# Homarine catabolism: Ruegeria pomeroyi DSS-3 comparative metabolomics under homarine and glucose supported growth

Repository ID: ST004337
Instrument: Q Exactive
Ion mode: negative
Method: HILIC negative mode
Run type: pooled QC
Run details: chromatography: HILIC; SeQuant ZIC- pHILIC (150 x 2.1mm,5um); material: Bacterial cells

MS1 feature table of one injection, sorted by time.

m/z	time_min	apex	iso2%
122.0348	12.82	7.1e4	-
96.9762	12.83	2.5e5	-
131.0353	12.84	7.5e4	-
101.0595	12.84	6.3e4	-
89.0231	12.84	5.9e4	-
96.9835	12.85	6.7e4	-
61.0009	12.85	6.6e4	-
85.9983	12.86	2.1e5	-
66.0085	12.86	1.8e5	-
208.9340	12.86	7.9e4	-
90.9701	12.86	1.5e5	-
61.0174	12.87	6.8e4	-
75.0075	12.87	2.1e5	-
96.9761	12.90	2.4e5	-
109.0395	12.91	2.7e5	-
132.0556	12.91	2.1e5	-
98.9478	12.91	1.4e5	-
152.9853	12.91	1.3e5	-
134.8935	12.91	9.7e4	-
66.0085	12.91	5.8e4	-
61.0165	12.92	1.1e5	-
85.9983	12.92	9.5e4	-
107.0354	12.93	1.5e5	-
234.9321	12.93	7.4e4	-
75.0075	12.93	2.1e5	-
482.1019	12.94	6.3e4	-
66.0085	12.95	3.4e5	-
208.9340	12.95	9.2e4	-
96.9761	12.96	2.5e5	-
96.9761	12.99	2.3e5	-
98.9478	13.00	1.4e5	-
134.8935	13.00	1.0e5	-
85.9983	13.00	9.6e4	-
66.0084	13.00	8.7e4	-
61.0166	13.00	2.3e5	-
61.0171	13.02	1.3e5	-
83.0238	13.02	3.4e5	-
134.0349	13.02	8.4e4	-
91.0208	13.02	8.0e4	-
101.0231	13.04	7.9e4	-
75.0075	13.05	2.3e5	-
61.0166	13.05	5.6e4	-
96.9762	13.06	2.4e5	-
118.0398	13.07	7.5e4	-
122.0347	13.07	6.5e4	-
91.0289	13.07	1.8e5	-
100.9843	13.07	1.2e5	-
123.0552	13.07	7.9e4	-
112.9844	13.09	1.3e5	-
61.0165	13.09	8.6e4	-
98.9478	13.09	1.3e5	-
214.0812	13.09	7.5e4	-
61.0168	13.09	9.9e4	-
90.9701	13.11	1.7e5	-
133.0131	13.13	2.2e5	-
96.9761	13.14	2.1e5	-
214.0809	13.14	7.0e4	-
92.0493	13.14	6.4e4	-
61.0165	13.14	5.6e4	-
98.0235	13.15	1.3e5	-
115.0752	13.15	1.0e5	-
83.0238	13.16	3.4e5	-
109.0395	13.16	3.0e5	-
122.0347	13.16	6.9e4	-
133.0131	13.17	2.0e5	-
90.9701	13.18	1.7e5	-
61.0168	13.18	1.1e5	-
133.0131	13.18	1.8e5	-
61.0162	13.18	7.7e4	-
83.0238	13.19	2.8e5	-
61.0170	13.22	1.7e5	-
118.0398	13.23	6.1e4	-
146.9649	13.24	3.3e5	-
96.9761	13.24	2.3e5	-
96.9762	13.27	2.3e5	-
98.0235	13.28	1.2e5	-
83.0238	13.29	3.1e5	-
122.0348	13.29	6.0e4	-
61.0166	13.29	2.1e5	-
214.0801	13.29	7.0e4	-
75.0075	13.30	2.0e5	-
61.0171	13.30	1.8e5	-
214.0809	13.31	7.0e4	-
228.9315	13.32	5.6e4	-
107.0354	13.33	1.7e5	-
61.0166	13.33	1.6e5	-
75.0075	13.34	2.0e5	-
90.9701	13.34	1.9e5	-
133.0131	13.34	1.6e5	-
85.9983	13.34	1.0e5	-
162.9591	13.34	9.8e4	-
66.0085	13.34	7.8e4	-
98.9478	13.35	1.3e5	-
188.9387	13.35	5.6e4	-
96.9588	13.37	1.7e5	-
145.0509	13.37	1.1e5	-
95.9789	13.38	3.0e5	-
122.9664	13.38	8.6e4	-
61.0166	13.40	1.4e5	-
96.9762	13.42	1.9e5	-
96.9588	13.43	2.1e5	-
61.0167	13.43	2.2e5	-
132.0556	13.44	2.2e5	-
83.0238	13.44	3.6e5	-
107.0350	13.44	3.6e5	-
109.0395	13.44	3.2e5	-
61.0168	13.45	1.6e5	-
214.0812	13.45	6.2e4	-
61.0170	13.47	1.7e5	-
83.0241	13.48	2.1e5	-
61.0006	13.48	8.2e4	-
96.9761	13.50	2.0e5	-
61.0164	13.50	1.2e5	-
90.9700	13.51	1.9e5	-
61.0164	13.52	1.7e5	-
61.0007	13.52	6.9e4	-
171.9904	13.52	2.9e5	-
95.9789	13.52	2.9e5	-
367.0356	13.54	1.9e5	-
75.0075	13.55	2.2e5	-
117.9274	13.55	1.7e5	-
61.0165	13.55	2.2e5	-
96.9761	13.55	2.1e5	-
90.9701	13.56	1.8e5	-
98.9477	13.56	1.1e5	-
83.0238	13.57	2.7e5	-
61.0172	13.57	1.5e5	-
259.0222	13.58	1.4e5	-
128.0341	13.58	5.9e4	-
83.0238	13.59	2.9e5	-
96.9835	13.59	5.9e4	-
98.9477	13.59	1.3e5	-
96.9761	13.60	1.9e5	-
122.0347	13.60	5.6e4	-
99.0187	13.63	6.5e4	-
83.0238	13.63	3.5e5	-
61.0167	13.63	2.0e5	-
96.9761	13.64	1.9e5	-
90.9700	13.66	2.0e5	-
134.8935	13.66	9.2e4	-
95.9789	13.67	2.7e5	-
98.0235	13.67	1.2e5	-
122.0347	13.67	5.7e4	-
83.0238	13.67	3.1e5	-
96.9761	13.67	1.9e5	-
61.0172	13.68	1.9e5	-
211.9132	13.69	5.6e4	-
61.0166	13.69	2.4e5	-
90.9700	13.69	1.9e5	-
75.0075	13.69	2.1e5	-
158.9336	13.74	7.2e4	-
61.0162	13.76	7.1e4	-
117.9274	13.79	2.0e5	-
238.8910	13.79	6.5e4	-
61.0165	13.79	1.6e5	-
149.0081	13.79	8.3e4	-
75.0075	13.80	2.2e5	-
336.8586	13.80	7.4e4	-
143.9145	13.81	1.1e5	-
270.9252	13.81	2.3e5	-
252.9144	13.82	2.5e5	-
88.9867	13.82	2.2e5	-
92.0493	13.83	6.4e4	-
409.0008	13.83	6.4e4	-
91.0208	13.84	9.0e4	-
348.9025	13.84	6.1e4	-
61.0167	13.84	2.2e5	-
61.0169	13.85	3.0e5	-
159.0666	13.85	6.1e4	-
98.9478	13.86	1.4e5	-
176.9327	13.86	5.5e4	-
61.0164	13.87	1.6e5	-
138.9695	13.88	2.0e5	-
81.0445	13.88	3.6e5	-
98.0234	13.88	1.3e5	-
61.0006	13.90	1.4e5	-
130.0399	13.91	9.6e4	-
141.0004	13.91	6.3e4	-
95.9790	13.93	2.8e5	-
142.9720	13.95	2.5e5	-
98.9635	13.96	2.9e5	-
611.1440	13.96	2.7e5	-
97.9787	13.96	1.4e5	-
142.9805	13.96	6.5e4	-
186.0777	13.96	5.8e4	-
211.9116	13.97	6.5e4	-
275.0884	13.98	5.6e4	-
669.0606	13.98	6.6e4	-
141.9757	13.98	6.6e4	-
75.0075	13.98	3.1e5	-
212.2356	13.98	5.9e4	-
80.9639	13.99	1.6e5	-
213.0735	13.99	1.2e5	-
667.0644	13.99	1.1e5	-
97.9629	13.99	1.1e5	-
91.0208	14.00	1.0e5	-
612.1471	14.00	7.4e4	-
88.0391	14.00	6.0e4	-
238.9443	14.00	2.1e5	-
91.0288	14.01	2.6e5	-
